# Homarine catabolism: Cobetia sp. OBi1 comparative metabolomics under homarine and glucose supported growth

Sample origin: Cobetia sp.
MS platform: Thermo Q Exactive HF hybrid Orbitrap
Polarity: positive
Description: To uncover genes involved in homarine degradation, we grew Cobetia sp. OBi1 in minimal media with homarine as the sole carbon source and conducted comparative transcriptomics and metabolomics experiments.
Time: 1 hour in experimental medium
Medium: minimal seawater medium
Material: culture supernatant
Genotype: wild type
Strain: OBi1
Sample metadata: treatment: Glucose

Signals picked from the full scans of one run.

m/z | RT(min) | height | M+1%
60.058 | 9.67 | 1.4e5 | -
96.081 | 9.67 | 8.4e4 | -
143.155 | 9.67 | 5.1e4 | -
147.040 | 9.67 | 2.9e4 | -
130.062 | 9.67 | 2.0e4 | -
340.349 | 9.68 | 2.3e4 | -
536.166 | 9.68 | 2.1e4 | -
336.053 | 9.68 | 1.9e4 | -
128.057 | 9.70 | 9.0e4 | -
279.160 | 9.70 | 3.1e4 | -
230.141 | 9.70 | 2.8e4 | -
211.011 | 9.70 | 2.7e4 | -
141.139 | 9.70 | 2.4e4 | -
369.135 | 9.70 | 2.3e4 | -
208.022 | 9.71 | 5.1e4 | -
162.113 | 9.71 | 4.1e4 | -
223.039 | 9.71 | 3.6e4 | -
240.066 | 9.71 | 2.4e4 | -
128.107 | 9.71 | 2.1e4 | -
155.155 | 9.73 | 1.3e5 | 12
164.092 | 9.73 | 4.0e4 | -
142.087 | 9.73 | 3.3e4 | -
244.061 | 9.73 | 3.2e4 | -
375.157 | 9.73 | 2.4e4 | -
122.061 | 9.73 | 2.0e4 | -
186.186 | 9.73 | 1.9e4 | -
137.108 | 9.73 | 1.9e4 | -
140.144 | 9.74 | 1.8e4 | -
225.074 | 9.76 | 3.5e4 | -
236.074 | 9.76 | 3.2e4 | -
159.113 | 9.76 | 2.2e4 | -
122.548 | 9.76 | 1.9e4 | -
154.087 | 9.76 | 1.9e4 | -
247.167 | 9.78 | 2.2e4 | -
294.207 | 9.78 | 2.1e4 | -
352.910 | 9.78 | 2.1e4 | -
275.987 | 9.78 | 2.0e4 | -
171.074 | 9.79 | 6.6e4 | -
129.041 | 9.79 | 4.3e4 | -
139.087 | 9.79 | 2.5e4 | -
